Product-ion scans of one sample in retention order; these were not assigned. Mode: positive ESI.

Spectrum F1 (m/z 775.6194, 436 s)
184.073	12
185.077	3
186.079	2
634.529	2
652.549	1
732.503	5
742.527	1
775.629	100

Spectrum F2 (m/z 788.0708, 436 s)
125.000	4
184.073	100
185.076	15
186.077	6
786.105	4

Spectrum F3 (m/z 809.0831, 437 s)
184.073	26
580.541	5
624.569	21
625.574	70
627.539	6
748.556	24
749.567	100
750.552	6
750.577	13
751.524	8

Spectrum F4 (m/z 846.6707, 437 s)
184.073	16
788.618	100

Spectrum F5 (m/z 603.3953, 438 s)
335.185	8
370.358	9
585.572	22
586.529	100

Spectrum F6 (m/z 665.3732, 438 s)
159.082	7
215.143	10
271.202	5
279.116	5
297.123	5
315.139	4
335.174	6
361.100	7
511.201	9
567.263	48
605.313	35
623.327	100
648.552	6
665.367	45

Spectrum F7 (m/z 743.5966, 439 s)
184.073	6
262.250	6
580.535	8
584.576	32
602.524	9
602.588	100
700.494	13
725.572	4
725.607	10

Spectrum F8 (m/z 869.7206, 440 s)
184.072	13
811.667	100
869.719	18

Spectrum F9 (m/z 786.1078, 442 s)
184.073	100

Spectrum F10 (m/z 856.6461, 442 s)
184.073	13
798.631	49
856.641	100

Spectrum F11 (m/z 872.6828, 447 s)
184.073	12
814.633	100

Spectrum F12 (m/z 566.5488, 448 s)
236.236	36
264.268	26
465.392	15
493.389	13
548.545	100
549.513	8
566.553	11

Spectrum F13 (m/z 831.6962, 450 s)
184.072	75
773.646	100

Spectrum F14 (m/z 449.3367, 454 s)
59.062	42
162.950	2
410.303	6
419.308	31
419.331	5
449.336	100

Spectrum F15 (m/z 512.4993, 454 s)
97.100	1
228.228	2
256.264	13
283.263	10
311.287	3
326.221	1
327.198	1
495.486	2
510.872	1
512.504	100

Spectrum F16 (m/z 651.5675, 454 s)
59.063	100
633.591	6
651.576	96

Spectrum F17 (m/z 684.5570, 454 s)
311.237	5
339.288	24
425.321	4
442.208	6
497.293	8
498.277	16
554.330	5
555.350	8
610.393	6
610.417	8
611.400	21
649.523	30
666.458	8
667.473	100
667.536	8
684.565	63

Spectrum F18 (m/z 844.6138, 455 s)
182.164	4
184.075	15
686.443	9
785.549	17
785.602	4
786.607	100

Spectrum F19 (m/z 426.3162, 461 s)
118.923	3
162.949	20
222.018	5
240.034	1
264.264	18
404.308	1
417.311	8
426.320	100

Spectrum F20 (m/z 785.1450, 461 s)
184.074	100
782.569	17

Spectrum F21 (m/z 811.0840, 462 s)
184.073	6
626.586	7
627.587	59
628.592	5
750.575	7
751.581	100
752.589	9

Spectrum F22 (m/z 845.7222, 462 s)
184.073	17
787.670	100
845.719	20

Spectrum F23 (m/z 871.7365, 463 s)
184.073	15
813.686	100
871.736	18

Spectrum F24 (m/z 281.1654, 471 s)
149.022	50
150.025	81
151.027	100
206.091	5
207.093	17
281.166	24

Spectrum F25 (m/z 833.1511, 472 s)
184.074	7
362.281	4
517.859	4
612.626	3
631.633	2
652.594	3
652.637	3
773.530	3
774.500	6
774.571	6
774.638	6
803.626	5
806.665	11
827.725	3
828.726	4
831.043	4
833.156	100

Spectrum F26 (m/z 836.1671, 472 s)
652.600	67
653.602	56
776.592	92
777.596	100

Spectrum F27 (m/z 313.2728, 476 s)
57.071	3
65.043	1
69.073	1
71.086	2
83.086	2
91.056	15
95.092	1
109.102	1
137.137	1
149.023	20
181.096	2
205.087	4
229.152	1
239.238	2
257.251	2
313.274	100

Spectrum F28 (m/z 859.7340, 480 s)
184.073	18
801.682	100

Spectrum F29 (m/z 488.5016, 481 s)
89.057	7
107.070	24
275.257	7
289.276	18
303.279	9
327.253	4
430.376	18
471.458	13
471.482	12
488.503	100

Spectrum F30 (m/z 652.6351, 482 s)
59.062	8
88.111	6
251.237	5
263.241	8
280.260	6
337.275	9
353.267	11
355.284	100
379.279	60
381.298	6
407.311	12
409.332	4
435.349	19
463.382	8
519.427	15
547.463	8
547.491	9
575.514	26
575.590	7
604.606	5
617.544	70
634.603	17
634.643	15
635.550	5
643.503	20
643.541	13

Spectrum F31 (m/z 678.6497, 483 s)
59.062	8
245.227	1
262.256	2
263.236	1
379.287	5
381.304	6
407.343	1
435.349	1
489.388	1
489.398	2
517.465	1
580.531	2
580.559	1
601.523	3
602.596	3
660.654	1
661.453	2
661.554	1
661.572	1
678.645	100

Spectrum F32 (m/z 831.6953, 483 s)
125.000	1
184.074	13
210.999	1
429.368	1
441.303	1
520.449	1
643.543	1
648.517	1
651.628	2
651.665	1
669.636	1
669.658	1
669.688	1
749.565	1
771.479	1
772.519	1
775.562	1
796.614	1
796.667	2
831.686	100

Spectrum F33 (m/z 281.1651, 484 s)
121.028	5
123.034	6
149.023	61
150.026	89
151.028	100
206.089	7
207.093	17
281.167	19

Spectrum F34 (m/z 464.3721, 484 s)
74.098	66
88.110	5
429.077	15
447.095	10
464.379	100

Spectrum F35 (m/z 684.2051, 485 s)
207.035	19
221.083	26
267.000	8
281.050	21
311.249	12
341.021	88
351.131	12
355.069	42
369.336	5
369.369	10
429.092	100
551.522	12
643.269	4
649.540	13
667.465	30
667.488	21

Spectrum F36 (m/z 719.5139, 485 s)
319.191	13
321.209	63
370.361	4
377.236	11
441.315	5
602.598	4
604.550	4
628.605	20
646.602	4
659.489	100
659.517	4

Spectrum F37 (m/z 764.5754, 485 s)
102.127	25
184.073	6
306.277	13
361.273	13
467.375	64
491.376	78
493.374	4
493.400	6
549.479	7
551.326	4
575.501	55
579.532	100
579.570	5
603.520	18
623.529	9
663.450	21
704.555	7
747.623	8

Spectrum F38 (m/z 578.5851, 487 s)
265.264	1
266.286	29
284.291	11
301.143	10
312.325	8
560.571	25
560.597	15
561.349	2
561.536	2
578.589	100

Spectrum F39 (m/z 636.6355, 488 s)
250.247	4
264.269	39
282.274	8
337.290	4
339.289	4
601.505	15
601.528	12
618.623	100
619.539	6
636.627	67

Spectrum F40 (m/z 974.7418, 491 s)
264.269	6
597.499	5
632.635	21
835.168	4
835.204	5
835.671	16
855.587	5
914.671	100
914.728	14
916.705	10
944.622	13
956.739	20
974.729	78

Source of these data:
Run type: pooled QC
Method: reversed-phase LC-MS QTOF positive mode
Data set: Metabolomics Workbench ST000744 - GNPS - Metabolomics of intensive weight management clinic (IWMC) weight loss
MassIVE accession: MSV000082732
